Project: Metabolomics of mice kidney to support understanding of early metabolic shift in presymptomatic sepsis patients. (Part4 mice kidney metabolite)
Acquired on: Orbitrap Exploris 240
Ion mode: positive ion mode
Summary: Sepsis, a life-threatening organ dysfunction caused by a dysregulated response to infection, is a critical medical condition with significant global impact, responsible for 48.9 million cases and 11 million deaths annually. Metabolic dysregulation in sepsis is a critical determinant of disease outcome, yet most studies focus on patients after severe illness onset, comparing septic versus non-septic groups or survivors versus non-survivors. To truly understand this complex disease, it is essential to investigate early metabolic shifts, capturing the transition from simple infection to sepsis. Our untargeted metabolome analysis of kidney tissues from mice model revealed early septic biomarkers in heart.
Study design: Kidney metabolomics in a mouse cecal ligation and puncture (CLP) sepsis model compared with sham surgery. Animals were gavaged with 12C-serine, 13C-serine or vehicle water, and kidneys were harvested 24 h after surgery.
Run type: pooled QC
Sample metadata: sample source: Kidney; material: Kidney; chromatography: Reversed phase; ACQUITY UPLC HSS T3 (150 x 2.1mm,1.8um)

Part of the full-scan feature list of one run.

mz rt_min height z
231.134 5.53 1.9e6 1
274.061 5.53 1.3e6 1
156.104 5.53 1.0e6 -
401.185 5.53 1.0e6 -
543.799 5.53 9.1e5 2
137.087 5.53 9.0e5 -
347.266 5.53 8.3e5 -
573.307 5.53 8.3e5 -
126.118 5.53 8.0e5 -
746.438 5.53 5.7e5 -
431.261 5.53 5.4e5 -
387.272 5.53 5.4e5 -
596.296 5.53 5.2e5 1
138.093 5.53 4.8e5 -
175.134 5.53 4.4e5 -
474.736 5.53 3.3e5 -
402.271 5.53 2.9e5 -
109.092 5.53 2.9e5 -
370.208 5.53 2.8e5 -
354.202 5.53 2.7e5 -
456.293 5.53 2.5e5 -
521.252 5.54 1.3e6 2
104.053 5.54 1.0e6 -
276.155 5.54 9.6e5 -
187.108 5.54 5.1e5 -
182.092 5.54 4.1e5 -
298.138 5.54 3.6e5 -
502.263 5.54 2.6e5 -
545.286 5.54 2.5e5 -
360.214 5.55 1.7e6 2
251.106 5.55 1.2e6 -
377.203 5.55 7.0e5 -
302.160 5.55 5.0e5 -
551.257 5.55 2.7e5 -
298.115 5.55 2.6e5 -
227.139 5.56 2.0e6 1
215.139 5.56 1.4e6 1
134.081 5.56 8.2e5 -
307.709 5.56 7.5e5 -
393.169 5.56 7.1e5 1
209.102 5.56 6.9e5 -
171.113 5.56 5.9e5 -
474.304 5.56 4.2e5 -
389.252 5.56 3.8e5 -
509.649 5.56 2.6e5 -
255.131 5.56 2.4e5 -
550.164 5.57 1.8e6 -
131.049 5.57 1.5e6 1
266.011 5.57 1.3e6 1
331.234 5.57 1.1e6 1
385.085 5.57 9.9e5 1
375.224 5.57 7.6e5 -
103.054 5.57 7.5e5 -
434.240 5.57 6.6e5 -
368.145 5.57 5.9e5 -
421.256 5.57 5.1e5 -
317.182 5.57 4.8e5 -
558.214 5.57 4.4e5 -
445.277 5.57 4.0e5 -
490.215 5.57 3.9e5 -
487.257 5.57 3.5e5 2
549.155 5.57 3.4e5 -
389.238 5.57 3.2e5 -
407.209 5.57 3.1e5 -
369.175 5.57 2.9e5 -
107.049 5.57 2.9e5 -
440.248 5.57 2.8e5 -
210.074 5.58 8.8e5 -
347.193 5.58 6.5e5 -
246.145 5.58 5.8e5 -
170.081 5.58 4.8e5 -
349.154 5.58 4.1e5 -
354.214 5.58 3.8e5 -
604.331 5.58 3.3e5 3
584.288 5.58 3.0e5 -
353.170 5.58 2.9e5 -
418.753 5.59 8.4e5 2
247.111 5.59 5.8e5 -
271.109 5.59 4.5e5 -
150.058 5.59 4.3e5 -
384.772 5.59 3.7e5 -
361.245 5.59 3.7e5 -
361.208 5.59 3.1e5 -
410.192 5.59 2.8e5 -
643.391 5.61 1.5e6 2
417.246 5.61 6.9e5 1
555.307 5.61 5.7e5 2
429.264 5.61 5.6e5 3
608.320 5.61 5.4e5 2
322.681 5.61 3.2e5 -
468.257 5.61 3.0e5 -
221.170 5.61 2.7e5 -
542.330 5.62 1.1e6 1
288.192 5.62 1.0e6 -
418.230 5.62 5.9e5 -
300.217 5.62 3.9e5 -
421.764 5.62 3.3e5 -
345.224 5.62 3.3e5 -
213.160 5.62 2.6e5 -
260.161 5.63 2.0e6 1
631.792 5.63 7.7e5 2
232.154 5.63 6.0e5 -
282.142 5.63 4.0e5 -
242.150 5.63 3.8e5 -
451.267 5.63 2.6e5 1
485.359 5.64 2.1e6 1
283.129 5.64 1.0e6 1
132.102 5.64 5.0e5 -
409.245 5.64 4.1e5 1
512.290 5.64 3.4e5 3
225.121 5.64 3.4e5 -
318.166 5.64 3.3e5 -
157.134 5.64 3.1e5 -
517.767 5.64 2.6e5 2
344.685 5.65 1.9e6 2
275.100 5.65 1.7e6 -
399.266 5.65 1.4e6 2
316.212 5.65 1.3e6 -
136.076 5.65 8.3e5 -
688.363 5.65 6.1e5 1
290.171 5.65 5.2e5 -
342.164 5.65 3.7e5 -
385.735 5.65 3.3e5 2
489.257 5.65 2.9e5 -
221.092 5.65 2.9e5 -
291.074 5.65 2.5e5 -
312.153 5.65 2.4e5 -
302.196 5.66 2.1e6 1
295.129 5.66 1.4e6 1
331.234 5.66 1.3e6 1
320.182 5.66 4.8e5 -
286.176 5.67 1.3e6 1
154.050 5.67 1.1e6 -
89.060 5.67 9.7e5 -
133.086 5.67 8.7e5 -
217.105 5.67 4.9e5 -
303.132 5.67 4.5e5 -
319.140 5.67 4.2e5 -
332.170 5.67 3.5e5 -
324.192 5.67 3.3e5 -
401.287 5.68 7.0e5 -
549.781 5.68 6.5e5 2
449.790 5.68 4.0e5 2
177.112 5.68 3.6e5 -
214.107 5.68 3.2e5 -
232.118 5.68 3.1e5 -
274.176 5.68 2.8e5 -
254.100 5.68 2.6e5 -
354.166 5.68 2.6e5 -
377.146 5.69 1.4e6 1
375.729 5.69 1.3e6 2
324.156 5.69 1.3e6 1
377.203 5.69 1.1e6 -
399.185 5.69 1.1e6 -
241.116 5.69 8.8e5 -
292.133 5.69 7.8e5 -
359.240 5.69 7.0e5 -
189.123 5.69 5.5e5 -
346.138 5.69 4.4e5 -
356.758 5.69 4.2e5 2
137.046 5.69 4.0e5 -
444.294 5.69 3.7e5 -
389.251 5.69 3.3e5 -
251.078 5.69 3.2e5 -
201.123 5.69 3.2e5 -
173.128 5.69 3.2e5 -
242.096 5.69 2.8e5 -
659.024 5.69 2.7e5 3
501.315 5.69 2.5e5 -
418.907 5.71 8.3e5 3
100.076 5.71 6.0e5 -
252.158 5.71 5.8e5 -
529.821 5.71 4.3e5 2
627.857 5.71 4.2e5 2
480.714 5.71 4.2e5 2
437.250 5.71 3.5e5 -
505.737 5.71 3.3e5 -
402.271 5.71 3.0e5 -
334.197 5.72 3.5e5 -
817.405 5.72 2.6e5 1
537.817 5.72 2.5e5 -
286.182 5.73 1.7e6 2
306.197 5.73 1.6e6 2
543.277 5.73 1.2e6 1
233.150 5.73 1.1e6 -
546.794 5.73 7.3e5 2
318.202 5.73 5.6e5 -
571.356 5.73 5.2e5 -
398.222 5.73 3.7e5 2
502.299 5.73 3.5e5 1
611.388 5.73 3.3e5 -
379.234 5.73 2.5e5 -
72.081 5.74 1.3e6 -
225.121 5.74 1.1e6 -
340.198 5.74 1.1e6 -
371.265 5.74 7.4e5 -
268.127 5.74 6.8e5 -
229.118 5.74 5.8e5 -
104.071 5.74 4.7e5 -
317.161 5.74 4.2e5 -
